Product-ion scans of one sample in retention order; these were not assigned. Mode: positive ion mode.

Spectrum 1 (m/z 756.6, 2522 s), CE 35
strong (>30%): 599.5

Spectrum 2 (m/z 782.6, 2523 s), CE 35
strong (>30%): 721.9 722.5
medium (5-30%): 502.5 520.4 598.5 599.5 723.4
weak (<5%): 597.4

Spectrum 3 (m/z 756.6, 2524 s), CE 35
strong (>30%): 599.4

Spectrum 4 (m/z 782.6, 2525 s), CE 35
strong (>30%): 722.3
medium (5-30%): 502.5 520.5 598.1 598.9 723.4
weak (<5%): 576.7 599.8 735.8

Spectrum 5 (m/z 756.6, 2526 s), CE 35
strong (>30%): 599.5
medium (5-30%): 598.9
weak (<5%): 711.5

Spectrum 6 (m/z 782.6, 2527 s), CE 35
strong (>30%): 721.7 722.4 723.4
medium (5-30%): 502.6 520.3 598.6 599.6 748.3
weak (<5%): 414.3 496.5 597.6 672.8 736.3

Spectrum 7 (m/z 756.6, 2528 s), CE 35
strong (>30%): 599.5
medium (5-30%): 598.9

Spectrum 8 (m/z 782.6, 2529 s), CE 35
strong (>30%): 722.4
medium (5-30%): 502.6 520.5 598.6 723.5
weak (<5%): 501.9 597.9 599.5

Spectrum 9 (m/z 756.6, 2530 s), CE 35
strong (>30%): 599.4

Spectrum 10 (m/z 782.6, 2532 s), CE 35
strong (>30%): 722.4 723.6
medium (5-30%): 502.5 520.4 597.5 598.7 599.6 721.3
weak (<5%): 491.4 514.8 576.5

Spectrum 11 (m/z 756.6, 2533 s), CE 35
strong (>30%): 599.5
medium (5-30%): 598.9
weak (<5%): 711.4

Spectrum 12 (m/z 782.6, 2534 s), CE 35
strong (>30%): 722.5
medium (5-30%): 502.3 520.4 598.6 599.6 721.8 723.5
weak (<5%): 507.6 576.5 584.8 597.6

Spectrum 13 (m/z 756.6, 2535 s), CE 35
strong (>30%): 599.4
weak (<5%): 711.2

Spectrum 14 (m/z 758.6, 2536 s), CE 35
strong (>30%): 599.5 600.5
medium (5-30%): 601.6
weak (<5%): 502.5 615.7 711.0 711.7 712.3

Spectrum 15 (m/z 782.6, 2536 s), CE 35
strong (>30%): 721.9 722.5 723.5
medium (5-30%): 502.5 520.3 597.5 598.6 599.4
weak (<5%): 489.2 495.2 500.3 528.6 538.6 587.9 607.8 631.6 736.5

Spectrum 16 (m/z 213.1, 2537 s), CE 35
strong (>30%): 181.1

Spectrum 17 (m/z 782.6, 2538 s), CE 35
strong (>30%): 722.5 723.4
medium (5-30%): 502.5 520.5 598.7 721.9 764.8
weak (<5%): 575.4 597.6 599.6

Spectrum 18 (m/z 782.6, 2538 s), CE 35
strong (>30%): 502.6 503.4 520.5 521.2 600.5 723.4 724.6 765.5
medium (5-30%): 273.5 319.5 355.6 409.1 451.4 453.2 454.4 479.5 482.9 493.6 505.3 558.8 563.6 567.6 576.6 586.7 621.7 642.4 649.5 653.5 659.5 671.3 685.6 688.4 705.7 709.4 714.9 721.9

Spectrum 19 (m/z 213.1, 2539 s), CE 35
strong (>30%): 181.1

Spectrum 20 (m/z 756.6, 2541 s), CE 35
strong (>30%): 599.5
medium (5-30%): 598.8
weak (<5%): 711.2

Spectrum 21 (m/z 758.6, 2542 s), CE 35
strong (>30%): 599.5 600.6
medium (5-30%): 601.5
weak (<5%): 615.5 711.4 712.3

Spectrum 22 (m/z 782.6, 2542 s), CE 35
strong (>30%): 722.3 723.4
medium (5-30%): 502.4 520.5 598.6
weak (<5%): 597.7 599.5 735.9 763.6

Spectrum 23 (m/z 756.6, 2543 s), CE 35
strong (>30%): 599.5
weak (<5%): 711.3

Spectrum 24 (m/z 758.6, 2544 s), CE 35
strong (>30%): 599.5 600.5
medium (5-30%): 601.6
weak (<5%): 497.3 502.4 711.4 712.4 713.2

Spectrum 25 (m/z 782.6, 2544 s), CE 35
strong (>30%): 722.5 723.4
medium (5-30%): 502.5 520.5 598.5 599.5 721.8

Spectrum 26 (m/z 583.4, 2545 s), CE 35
strong (>30%): 491.4
medium (5-30%): 221.2 399.3 425.4 565.5
weak (<5%): 203.2 207.3 209.2 235.2 247.3 261.3 287.3 357.4 359.4 364.3 375.3 377.5 385.5 477.5 509.4 547.5

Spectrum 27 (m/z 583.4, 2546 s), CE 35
strong (>30%): 491.4
medium (5-30%): 221.1 399.3 425.5 565.4
weak (<5%): 195.2 203.2 207.3 209.3 235.4 247.3 359.4 364.4 375.3 377.3 385.4 477.4 547.5

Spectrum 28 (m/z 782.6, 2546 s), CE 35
strong (>30%): 722.5
medium (5-30%): 502.4 520.5 598.7 721.5 723.5
weak (<5%): 597.7 765.2

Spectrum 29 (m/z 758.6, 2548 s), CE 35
strong (>30%): 599.4 600.5
medium (5-30%): 601.5 711.3
weak (<5%): 602.6 647.4 740.5

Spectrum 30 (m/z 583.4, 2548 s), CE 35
strong (>30%): 491.5
medium (5-30%): 221.2 377.3 399.4 425.4 565.5
weak (<5%): 203.2 207.3 209.3 247.3 287.3 359.3 364.4 385.4 477.5 547.6

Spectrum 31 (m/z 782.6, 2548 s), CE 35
strong (>30%): 722.5 723.5
medium (5-30%): 502.6 520.5 598.4 599.5 721.7
weak (<5%): 565.9 585.5 597.4 751.3

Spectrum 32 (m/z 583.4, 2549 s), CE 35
strong (>30%): 491.5 492.4 565.4 566.5
medium (5-30%): 207.2 209.2 221.2 222.2 235.3 377.4 378.4 385.5 391.4 399.4 425.4 426.5 477.4 478.4
weak (<5%): 203.2 223.2 247.2 249.3 261.3 275.3 287.3 364.3 375.4 386.5 390.4 400.3 430.4 509.4 510.5 527.5 547.3 548.4

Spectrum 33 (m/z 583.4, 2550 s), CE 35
strong (>30%): 491.4
medium (5-30%): 221.2 385.4 425.4 477.4 565.6
weak (<5%): 209.1 235.3 247.2 275.3 287.3 364.2 375.3 377.4 399.4 438.5 509.4 547.5

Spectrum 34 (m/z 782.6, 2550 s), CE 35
strong (>30%): 722.4 723.4
medium (5-30%): 502.3 598.4 599.6 721.6
weak (<5%): 446.2 504.4 520.5 577.5 701.2 713.7

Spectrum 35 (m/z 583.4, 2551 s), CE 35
strong (>30%): 491.4 492.4 566.4
medium (5-30%): 207.2 209.2 221.1 222.3 375.5 377.4 385.4 386.4 400.4 425.4 426.4 478.6 509.5 565.5
weak (<5%): 175.2 195.3 235.3 247.3 249.4 261.3 299.4 359.3 365.4 376.6 378.4 390.4 391.5 399.5 430.5 431.4 477.5 547.5 548.5

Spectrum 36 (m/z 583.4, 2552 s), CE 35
strong (>30%): 491.4
medium (5-30%): 221.2 399.5 425.5 565.4
weak (<5%): 223.3 235.2 359.3 364.2 375.4 377.4 385.4 477.4 547.5

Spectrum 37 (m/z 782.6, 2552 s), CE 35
strong (>30%): 722.5
medium (5-30%): 502.6 520.4 598.7 721.8 723.5
weak (<5%): 501.9 586.0 597.6 599.3 763.8 764.5

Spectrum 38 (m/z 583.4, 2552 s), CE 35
strong (>30%): 491.5 492.4
medium (5-30%): 207.1 221.2 222.2 377.3 425.4 426.4 478.4 565.6 566.5
weak (<5%): 195.2 209.3 235.2 247.2 249.2 261.4 287.4 359.4 364.3 365.4 375.4 376.5 378.4 385.5 386.4 391.5 399.4 400.4 430.4 431.4 477.4 510.5 527.3 528.5 548.5

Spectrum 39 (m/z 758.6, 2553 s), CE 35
strong (>30%): 599.5 600.5
medium (5-30%): 601.6
weak (<5%): 496.6 501.9 711.4 712.5 713.3

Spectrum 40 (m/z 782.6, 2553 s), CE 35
strong (>30%): 721.9 722.5
medium (5-30%): 502.4 520.6 598.5 599.5 723.5
weak (<5%): 453.7 507.6 525.4 575.6 576.8 597.7 639.2 681.0 737.1 749.1

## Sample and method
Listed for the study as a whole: Medicago truncatula, blank sample
Mass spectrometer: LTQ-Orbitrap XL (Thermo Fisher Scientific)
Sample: tissue: shoot; cultivar: Jemalong A17; treatment: Unlabeled; organism: Medicago truncatula
Data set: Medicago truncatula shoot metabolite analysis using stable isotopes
